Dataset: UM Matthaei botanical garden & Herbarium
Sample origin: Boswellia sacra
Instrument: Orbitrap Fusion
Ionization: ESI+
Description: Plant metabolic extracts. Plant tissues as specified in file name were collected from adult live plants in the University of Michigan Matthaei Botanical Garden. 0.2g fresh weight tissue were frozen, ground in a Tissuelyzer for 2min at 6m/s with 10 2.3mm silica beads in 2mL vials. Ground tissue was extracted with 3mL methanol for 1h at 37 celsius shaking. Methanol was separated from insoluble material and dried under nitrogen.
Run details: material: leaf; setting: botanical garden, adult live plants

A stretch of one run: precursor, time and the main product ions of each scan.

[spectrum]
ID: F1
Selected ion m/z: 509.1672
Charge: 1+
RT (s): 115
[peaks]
(135.146 : 2)
(136.062 : 43)
(156.959 : 2)
(162.112 : 100)
(242.069 : 47)
(268.104 : 41)
(272.831 : 2)
(313.795 : 2)

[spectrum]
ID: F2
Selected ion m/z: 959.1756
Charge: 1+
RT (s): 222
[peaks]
(215.893 : 7)
(221.008 : 9)
(277.034 : 12)
(477.023 : 7)
(635.066 : 100)
(747.160 : 10)
(800.095 : 8)

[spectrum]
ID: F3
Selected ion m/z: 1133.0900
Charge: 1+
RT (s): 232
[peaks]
(122.930 : 4)
(144.036 : 4)
(170.071 : 4)
(277.033 : 10)
(303.013 : 7)
(305.140 : 4)
(348.138 : 4)
(446.230 : 5)
(469.038 : 19)
(517.021 : 12)
(535.031 : 17)
(579.147 : 4)
(599.135 : 5)
(661.064 : 22)
(789.056 : 19)
(962.886 : 8)
(963.069 : 100)
(1133.090 : 41)

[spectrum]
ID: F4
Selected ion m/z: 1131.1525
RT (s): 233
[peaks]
(167.965 : 2)
(193.014 : 4)
(221.008 : 10)
(222.011 : 7)
(277.034 : 45)
(278.038 : 21)
(279.039 : 12)
(303.014 : 32)
(304.017 : 16)
(305.019 : 9)
(306.023 : 4)
(349.673 : 3)
(419.231 : 4)
(420.290 : 3)
(450.039 : 7)
(451.036 : 5)
(469.057 : 4)
(477.031 : 17)
(478.032 : 15)
(479.035 : 15)
(480.038 : 7)
(496.048 : 5)
(497.052 : 4)
(622.073 : 3)
(623.078 : 5)
(814.569 : 3)
(941.091 : 4)
(942.089 : 20)
(943.093 : 35)
(944.097 : 100)
(973.307 : 5)

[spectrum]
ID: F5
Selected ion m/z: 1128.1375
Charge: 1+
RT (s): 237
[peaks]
(81.034 : 12)
(109.028 : 17)
(190.782 : 5)
(193.014 : 11)
(221.008 : 31)
(224.015 : 5)
(275.018 : 7)
(277.034 : 100)
(303.013 : 65)
(362.754 : 5)
(418.319 : 6)
(449.035 : 14)
(477.028 : 31)
(941.087 : 58)

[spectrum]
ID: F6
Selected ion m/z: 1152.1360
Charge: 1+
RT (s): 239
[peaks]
(81.034 : 5)
(92.863 : 4)
(109.028 : 4)
(123.972 : 5)
(127.039 : 5)
(261.039 : 12)
(337.020 : 18)
(424.007 : 5)
(427.029 : 33)
(435.001 : 7)
(453.008 : 100)
(463.053 : 6)
(471.017 : 17)
(485.034 : 40)
(571.294 : 5)
(572.854 : 5)
(933.058 : 12)
(965.089 : 66)

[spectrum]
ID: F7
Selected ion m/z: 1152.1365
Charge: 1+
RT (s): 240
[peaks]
(89.087 : 6)
(109.030 : 6)
(235.025 : 6)
(261.040 : 17)
(337.019 : 18)
(427.027 : 31)
(453.009 : 100)
(459.056 : 10)
(463.053 : 6)
(471.021 : 14)
(485.036 : 47)
(607.584 : 7)
(933.064 : 14)
(965.087 : 90)

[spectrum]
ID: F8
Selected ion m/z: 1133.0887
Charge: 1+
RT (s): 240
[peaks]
(119.066 : 7)
(221.009 : 6)
(228.205 : 6)
(277.034 : 12)
(277.245 : 6)
(303.013 : 6)
(325.001 : 6)
(336.666 : 8)
(421.267 : 6)
(459.024 : 6)
(469.039 : 23)
(517.021 : 13)
(535.032 : 11)
(627.808 : 6)
(661.063 : 25)
(745.956 : 7)
(789.050 : 18)
(832.988 : 6)
(946.092 : 7)
(963.072 : 100)
(1133.091 : 72)

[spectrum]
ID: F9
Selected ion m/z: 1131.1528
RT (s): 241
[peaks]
(193.013 : 6)
(221.008 : 15)
(222.011 : 5)
(259.025 : 2)
(275.016 : 2)
(277.034 : 40)
(278.038 : 23)
(279.040 : 12)
(303.013 : 29)
(304.016 : 19)
(305.018 : 8)
(306.021 : 2)
(321.022 : 3)
(364.859 : 2)
(459.017 : 3)
(460.020 : 3)
(461.023 : 2)
(477.032 : 11)
(478.032 : 9)
(479.036 : 7)
(480.037 : 4)
(604.066 : 3)
(621.073 : 4)
(622.071 : 3)
(623.079 : 5)
(624.081 : 3)
(860.700 : 3)
(913.146 : 2)
(941.095 : 4)
(942.092 : 18)
(943.092 : 32)
(944.096 : 100)
(1044.352 : 2)
(1081.082 : 2)

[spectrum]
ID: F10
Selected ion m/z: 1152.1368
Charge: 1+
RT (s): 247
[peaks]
(81.034 : 5)
(109.029 : 6)
(127.040 : 4)
(185.008 : 2)
(235.024 : 2)
(259.023 : 2)
(261.039 : 11)
(275.018 : 2)
(287.019 : 5)
(319.009 : 3)
(337.019 : 21)
(351.035 : 3)
(427.029 : 33)
(434.998 : 5)
(445.042 : 3)
(453.009 : 100)
(459.057 : 8)
(463.049 : 8)
(471.017 : 12)
(481.063 : 3)
(485.035 : 42)
(933.062 : 9)
(947.072 : 2)
(965.088 : 65)

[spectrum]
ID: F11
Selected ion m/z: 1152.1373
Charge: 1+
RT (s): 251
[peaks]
(81.034 : 5)
(109.029 : 5)
(127.039 : 4)
(150.984 : 2)
(235.022 : 3)
(259.024 : 2)
(261.040 : 14)
(287.018 : 4)
(319.007 : 4)
(333.023 : 4)
(337.018 : 16)
(351.034 : 8)
(427.029 : 36)
(434.997 : 5)
(445.041 : 7)
(453.009 : 100)
(459.054 : 3)
(463.052 : 5)
(471.020 : 27)
(477.067 : 3)
(481.063 : 2)
(485.034 : 29)
(561.031 : 2)
(742.778 : 2)
(933.066 : 17)
(947.086 : 3)
(965.087 : 50)

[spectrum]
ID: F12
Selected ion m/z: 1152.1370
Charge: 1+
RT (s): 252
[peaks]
(81.034 : 6)
(109.029 : 4)
(127.039 : 3)
(235.024 : 3)
(259.023 : 2)
(261.039 : 14)
(287.018 : 6)
(300.997 : 2)
(319.009 : 4)
(333.025 : 3)
(337.019 : 10)
(351.035 : 15)
(426.030 : 2)
(427.029 : 42)
(434.998 : 5)
(445.039 : 7)
(453.009 : 100)
(459.055 : 4)
(463.051 : 6)
(471.019 : 38)
(477.067 : 5)
(481.063 : 3)
(485.035 : 23)
(495.082 : 2)
(597.048 : 3)
(915.061 : 3)
(933.063 : 30)
(947.072 : 3)
(965.088 : 62)

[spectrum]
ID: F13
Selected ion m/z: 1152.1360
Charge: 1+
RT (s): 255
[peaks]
(109.029 : 7)
(191.789 : 6)
(261.038 : 7)
(287.021 : 7)
(300.696 : 5)
(337.018 : 12)
(427.029 : 36)
(437.274 : 6)
(445.041 : 9)
(453.008 : 100)
(463.050 : 13)
(471.019 : 18)
(485.035 : 33)
(555.920 : 7)
(862.361 : 7)
(965.091 : 69)

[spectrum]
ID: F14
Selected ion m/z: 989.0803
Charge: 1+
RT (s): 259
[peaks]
(71.977 : 5)
(98.115 : 6)
(116.884 : 6)
(120.088 : 5)
(149.022 : 13)
(220.074 : 6)
(257.121 : 5)
(277.034 : 26)
(278.037 : 9)
(292.901 : 5)
(303.014 : 16)
(309.306 : 7)
(324.994 : 13)
(469.038 : 23)
(517.059 : 12)
(718.719 : 7)
(745.594 : 7)
(787.037 : 14)
(819.064 : 100)

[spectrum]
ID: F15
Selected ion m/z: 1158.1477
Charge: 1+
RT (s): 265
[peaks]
(81.034 : 11)
(109.028 : 11)
(128.919 : 3)
(153.018 : 6)
(153.914 : 2)
(193.013 : 18)
(211.024 : 3)
(221.008 : 35)
(239.018 : 8)
(245.007 : 3)
(273.003 : 6)
(275.019 : 7)
(303.013 : 5)
(305.029 : 3)
(319.009 : 7)
(333.024 : 6)
(339.303 : 3)
(351.035 : 41)
(421.037 : 3)
(431.020 : 5)
(449.035 : 11)
(459.019 : 8)
(477.026 : 40)
(495.041 : 8)
(603.060 : 5)
(621.076 : 3)
(631.315 : 3)
(939.077 : 8)
(971.099 : 100)

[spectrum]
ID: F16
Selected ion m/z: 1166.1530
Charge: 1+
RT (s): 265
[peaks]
(81.034 : 4)
(109.029 : 5)
(127.039 : 3)
(185.008 : 3)
(259.023 : 3)
(261.039 : 13)
(287.019 : 4)
(289.035 : 2)
(319.010 : 3)
(333.023 : 5)
(351.035 : 21)
(427.029 : 28)
(434.998 : 4)
(453.009 : 100)
(459.055 : 9)
(471.021 : 3)
(477.067 : 9)
(485.035 : 56)
(495.078 : 4)
(579.040 : 2)
(979.104 : 51)

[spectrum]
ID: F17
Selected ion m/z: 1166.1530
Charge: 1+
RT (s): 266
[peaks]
(81.034 : 4)
(109.029 : 3)
(127.039 : 6)
(261.038 : 15)
(273.002 : 3)
(287.020 : 4)
(288.804 : 3)
(319.007 : 4)
(328.934 : 3)
(333.023 : 6)
(351.033 : 20)
(427.029 : 26)
(434.997 : 3)
(453.009 : 100)
(459.057 : 11)
(477.064 : 6)
(485.035 : 48)
(495.072 : 5)
(711.740 : 3)
(979.104 : 47)

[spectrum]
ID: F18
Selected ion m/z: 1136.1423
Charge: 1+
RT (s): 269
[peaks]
(81.034 : 5)
(109.029 : 5)
(153.018 : 100)
(247.034 : 2)
(277.033 : 12)
(303.013 : 40)
(319.009 : 3)
(333.024 : 4)
(336.671 : 4)
(351.034 : 15)
(455.024 : 4)
(477.068 : 5)
(572.221 : 3)
(797.084 : 11)
(949.093 : 25)

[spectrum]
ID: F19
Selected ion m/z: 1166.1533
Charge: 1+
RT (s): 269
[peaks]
(81.034 : 7)
(95.045 : 5)
(261.039 : 17)
(333.025 : 7)
(336.677 : 7)
(351.034 : 9)
(419.073 : 6)
(427.031 : 21)
(453.009 : 100)
(463.335 : 6)
(485.035 : 34)
(596.196 : 6)
(750.369 : 7)
(979.104 : 54)

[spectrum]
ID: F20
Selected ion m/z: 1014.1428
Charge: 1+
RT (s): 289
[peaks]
(81.034 : 12)
(103.119 : 3)
(109.029 : 16)
(127.039 : 4)
(219.030 : 7)
(221.008 : 3)
(235.025 : 8)
(254.999 : 3)
(263.020 : 3)
(267.010 : 3)
(273.004 : 8)
(289.035 : 5)
(291.015 : 8)
(305.033 : 4)
(313.091 : 3)
(319.008 : 13)
(333.024 : 16)
(351.035 : 100)
(385.074 : 3)
(459.059 : 5)
(477.068 : 9)
(560.658 : 3)
(795.071 : 5)
(805.127 : 3)
(827.092 : 85)

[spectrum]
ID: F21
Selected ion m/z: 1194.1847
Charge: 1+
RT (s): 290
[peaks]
(109.029 : 7)
(127.039 : 3)
(150.997 : 2)
(235.024 : 5)
(261.040 : 15)
(275.018 : 3)
(287.018 : 4)
(291.012 : 3)
(300.997 : 4)
(319.009 : 11)
(336.654 : 3)
(375.070 : 3)
(393.081 : 14)
(427.029 : 52)
(435.000 : 4)
(445.041 : 13)
(453.009 : 100)
(463.050 : 4)
(470.012 : 3)
(471.019 : 65)
(519.113 : 4)
(537.122 : 4)
(745.997 : 4)
(933.062 : 87)
(1007.130 : 18)

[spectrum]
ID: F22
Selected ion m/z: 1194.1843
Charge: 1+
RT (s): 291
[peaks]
(168.083 : 6)
(261.040 : 17)
(363.913 : 5)
(393.081 : 15)
(427.029 : 51)
(445.040 : 9)
(453.009 : 100)
(470.015 : 6)
(471.018 : 56)
(933.059 : 81)
(1007.128 : 14)

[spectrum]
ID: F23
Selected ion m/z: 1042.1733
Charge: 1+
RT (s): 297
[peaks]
(81.034 : 16)
(109.028 : 20)
(127.039 : 6)
(219.030 : 6)
(235.023 : 9)
(235.169 : 2)
(245.007 : 4)
(247.022 : 5)
(263.018 : 7)
(273.002 : 9)
(275.018 : 3)
(291.013 : 5)
(300.998 : 5)
(319.008 : 32)
(337.019 : 85)
(347.073 : 3)
(347.857 : 3)
(375.071 : 5)
(393.081 : 56)
(445.040 : 5)
(463.050 : 6)
(467.346 : 3)
(519.113 : 7)
(629.095 : 2)
(781.054 : 12)
(837.109 : 7)
(855.124 : 100)
(865.871 : 3)

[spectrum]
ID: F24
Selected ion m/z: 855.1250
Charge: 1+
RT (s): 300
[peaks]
(81.034 : 30)
(109.029 : 33)
(127.039 : 9)
(155.993 : 6)
(219.028 : 11)
(232.231 : 6)
(235.024 : 25)
(245.008 : 8)
(247.025 : 11)
(263.019 : 18)
(273.004 : 13)
(275.018 : 13)
(291.014 : 15)
(319.007 : 43)
(337.019 : 100)
(375.073 : 7)
(393.080 : 35)
(747.072 : 8)
(855.124 : 14)

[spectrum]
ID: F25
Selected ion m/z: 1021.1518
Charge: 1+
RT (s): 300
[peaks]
(81.034 : 9)
(109.028 : 8)
(127.039 : 5)
(169.013 : 2)
(185.008 : 4)
(235.023 : 5)
(245.009 : 2)
(259.024 : 2)
(261.039 : 16)
(263.019 : 4)
(273.003 : 2)
(275.018 : 6)
(287.018 : 16)
(291.013 : 3)
(305.029 : 3)
(319.008 : 9)
(375.070 : 3)
(393.081 : 14)
(407.003 : 2)
(409.017 : 3)
(426.023 : 3)
(427.030 : 42)
(435.000 : 8)
(441.047 : 3)
(453.009 : 100)
(459.057 : 7)
(467.024 : 3)
(471.019 : 4)
(485.035 : 41)
(519.113 : 4)
(537.117 : 2)
(579.041 : 2)
(1021.141 : 5)

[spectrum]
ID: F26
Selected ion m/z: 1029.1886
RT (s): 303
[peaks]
(153.018 : 59)
(154.022 : 12)
(235.024 : 5)
(259.024 : 4)
(275.017 : 5)
(276.024 : 5)
(277.034 : 54)
(278.038 : 27)
(279.040 : 10)
(303.014 : 48)
(304.017 : 22)
(305.020 : 13)
(306.022 : 8)
(319.008 : 7)
(320.015 : 5)
(375.071 : 7)
(393.081 : 22)
(394.086 : 17)
(395.087 : 7)
(396.089 : 6)
(484.065 : 5)
(520.118 : 7)
(603.402 : 5)
(628.620 : 6)
(729.163 : 5)
(840.131 : 12)
(841.139 : 30)
(842.141 : 100)

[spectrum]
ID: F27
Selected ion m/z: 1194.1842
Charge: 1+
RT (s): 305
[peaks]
(109.029 : 7)
(127.039 : 3)
(185.008 : 3)
(219.029 : 3)
(235.024 : 5)
(259.024 : 4)
(261.039 : 13)
(263.018 : 3)
(275.018 : 4)
(287.019 : 4)
(291.014 : 3)
(319.008 : 9)
(375.069 : 3)
(393.082 : 19)
(426.024 : 2)
(427.029 : 52)
(434.997 : 4)
(445.040 : 12)
(453.009 : 100)
(471.019 : 59)
(489.034 : 2)
(519.114 : 8)
(537.124 : 3)
(579.040 : 2)
(597.049 : 4)
(915.052 : 3)
(933.062 : 42)
(989.126 : 2)
(1007.136 : 23)

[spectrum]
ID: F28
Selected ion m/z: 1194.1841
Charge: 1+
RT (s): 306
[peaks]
(109.029 : 6)
(127.039 : 4)
(185.008 : 3)
(219.029 : 2)
(235.024 : 5)
(259.024 : 2)
(261.039 : 14)
(263.018 : 3)
(275.018 : 4)
(287.019 : 5)
(291.013 : 3)
(319.009 : 9)
(375.069 : 3)
(393.081 : 18)
(427.029 : 51)
(434.999 : 4)
(445.041 : 14)
(453.009 : 100)
(471.019 : 65)
(519.114 : 9)
(579.043 : 2)
(597.050 : 5)
(915.052 : 3)
(933.062 : 50)
(989.129 : 4)
(1007.135 : 33)

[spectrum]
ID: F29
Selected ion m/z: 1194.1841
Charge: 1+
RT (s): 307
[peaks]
(109.029 : 7)
(127.039 : 6)
(185.008 : 3)
(219.029 : 5)
(235.023 : 5)
(259.024 : 3)
(261.039 : 14)
(263.019 : 3)
(273.003 : 3)
(275.018 : 3)
(287.019 : 5)
(291.013 : 6)
(300.998 : 3)
(319.008 : 9)
(375.071 : 4)
(393.081 : 9)
(427.029 : 50)
(434.999 : 4)
(445.040 : 14)
(453.009 : 100)
(471.019 : 61)
(489.035 : 2)
(519.113 : 8)
(537.124 : 3)
(597.048 : 4)
(915.049 : 2)
(933.059 : 16)
(989.126 : 4)
(1007.135 : 68)

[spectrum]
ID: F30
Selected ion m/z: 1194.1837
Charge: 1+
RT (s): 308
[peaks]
(87.903 : 3)
(109.029 : 6)
(127.039 : 6)
(153.018 : 5)
(156.881 : 3)
(219.029 : 7)
(235.024 : 10)
(261.039 : 15)
(263.018 : 3)
(275.018 : 3)
(287.020 : 5)
(291.013 : 6)
(309.777 : 4)
(319.009 : 9)
(347.075 : 3)
(393.080 : 17)
(427.029 : 60)
(434.998 : 5)
(445.041 : 16)
(453.008 : 100)
(471.020 : 66)
(500.664 : 3)
(519.114 : 9)
(538.444 : 3)
(579.041 : 3)
(597.057 : 4)
(747.042 : 3)
(863.871 : 3)
(915.059 : 4)
(933.067 : 16)
(989.114 : 4)
(1007.135 : 81)

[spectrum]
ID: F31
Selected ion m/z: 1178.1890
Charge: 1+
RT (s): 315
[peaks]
(109.028 : 4)
(153.018 : 100)
(235.024 : 2)
(277.034 : 12)
(303.013 : 38)
(319.009 : 4)
(375.072 : 2)
(393.081 : 12)
(429.046 : 2)
(519.119 : 3)
(839.127 : 9)
(991.141 : 18)

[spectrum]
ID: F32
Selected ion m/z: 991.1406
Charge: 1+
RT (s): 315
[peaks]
(81.034 : 3)
(109.029 : 3)
(153.018 : 100)
(235.024 : 2)
(277.034 : 13)
(291.013 : 2)
(303.013 : 35)
(319.007 : 5)
(393.081 : 9)
(519.111 : 3)
(839.127 : 2)

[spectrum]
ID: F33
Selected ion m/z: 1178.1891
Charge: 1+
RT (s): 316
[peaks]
(109.029 : 5)
(153.018 : 100)
(235.024 : 4)
(263.018 : 2)
(277.034 : 21)
(291.012 : 3)
(303.013 : 44)
(319.008 : 6)
(375.073 : 3)
(393.081 : 17)
(429.044 : 3)
(519.113 : 5)
(839.130 : 18)
(991.141 : 18)

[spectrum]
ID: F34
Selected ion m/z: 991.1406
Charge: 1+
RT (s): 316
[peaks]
(81.034 : 4)
(109.029 : 4)
(153.018 : 100)
(235.024 : 4)
(277.034 : 16)
(303.014 : 31)
(319.008 : 5)
(375.071 : 2)
(393.082 : 10)
(481.880 : 2)
(482.716 : 2)
(827.020 : 3)
(839.125 : 4)
(968.429 : 2)

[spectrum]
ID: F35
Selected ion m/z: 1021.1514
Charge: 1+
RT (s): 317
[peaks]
(81.034 : 5)
(109.029 : 5)
(127.039 : 5)
(159.939 : 3)
(175.120 : 3)
(219.028 : 4)
(235.024 : 8)
(245.007 : 4)
(261.039 : 12)
(273.004 : 5)
(287.018 : 4)
(291.014 : 5)
(300.032 : 3)
(309.035 : 3)
(318.709 : 3)
(319.008 : 8)
(375.075 : 3)
(393.081 : 7)
(427.030 : 32)
(453.009 : 100)
(459.057 : 3)
(485.036 : 29)
(890.064 : 3)
(1021.145 : 7)

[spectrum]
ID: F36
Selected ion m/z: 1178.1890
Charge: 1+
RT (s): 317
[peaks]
(109.029 : 3)
(127.040 : 2)
(153.018 : 100)
(219.029 : 2)
(235.024 : 2)
(277.034 : 21)
(291.013 : 3)
(303.013 : 39)
(319.009 : 5)
(375.070 : 4)
(393.081 : 13)
(429.046 : 5)
(455.025 : 7)
(519.111 : 4)
(839.128 : 15)
(991.139 : 21)

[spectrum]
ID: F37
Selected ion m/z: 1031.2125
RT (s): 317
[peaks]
(153.018 : 4)
(221.008 : 8)
(222.011 : 4)
(275.018 : 7)
(276.022 : 3)
(277.034 : 57)
(277.067 : 4)
(278.038 : 35)
(278.070 : 4)
(279.038 : 17)
(280.042 : 6)
(293.028 : 5)
(303.013 : 39)
(304.017 : 24)
(305.019 : 14)
(306.022 : 5)
(321.023 : 16)
(322.026 : 9)
(323.030 : 5)
(336.727 : 3)
(339.034 : 6)
(345.229 : 3)
(441.116 : 3)
(448.059 : 4)
(529.828 : 3)
(742.081 : 3)
(753.947 : 3)
(769.077 : 6)
(770.075 : 6)
(787.033 : 4)
(841.139 : 4)
(842.145 : 20)
(843.150 : 29)
(844.152 : 100)
(861.111 : 34)
(935.163 : 3)

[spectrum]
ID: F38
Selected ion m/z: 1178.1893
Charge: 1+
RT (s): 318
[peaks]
(109.029 : 6)
(127.039 : 4)
(153.018 : 100)
(219.029 : 3)
(235.023 : 6)
(245.008 : 2)
(263.019 : 3)
(277.034 : 24)
(291.014 : 2)
(303.013 : 37)
(319.009 : 5)
(375.070 : 3)
(393.081 : 19)
(429.046 : 8)
(455.025 : 13)
(519.109 : 7)
(839.128 : 12)
(991.137 : 25)

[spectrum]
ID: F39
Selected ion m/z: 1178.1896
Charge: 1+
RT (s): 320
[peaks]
(109.029 : 9)
(127.039 : 5)
(153.018 : 86)
(219.029 : 4)
(235.024 : 9)
(247.024 : 2)
(259.023 : 4)
(263.018 : 4)
(273.003 : 2)
(275.018 : 6)
(276.026 : 3)
(277.034 : 78)
(291.014 : 9)
(303.013 : 100)
(319.008 : 15)
(321.024 : 4)
(375.072 : 7)
(393.081 : 39)
(429.044 : 7)
(447.057 : 3)
(455.025 : 9)
(463.047 : 2)
(519.113 : 14)
(765.054 : 2)
(838.975 : 3)
(839.128 : 48)
(991.140 : 18)

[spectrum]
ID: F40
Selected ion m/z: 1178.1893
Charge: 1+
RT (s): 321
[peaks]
(109.029 : 12)
(127.039 : 4)
(143.034 : 2)
(153.018 : 76)
(219.029 : 5)
(235.024 : 11)
(245.007 : 2)
(247.024 : 3)
(263.018 : 5)
(273.003 : 5)
(275.018 : 6)
(277.034 : 88)
(291.013 : 7)
(303.013 : 100)
(305.029 : 3)
(319.008 : 14)
(321.024 : 4)
(375.071 : 5)
(393.081 : 39)
(429.045 : 6)
(445.041 : 3)
(455.024 : 6)
(519.115 : 16)
(537.126 : 2)
(839.129 : 57)
(991.141 : 21)
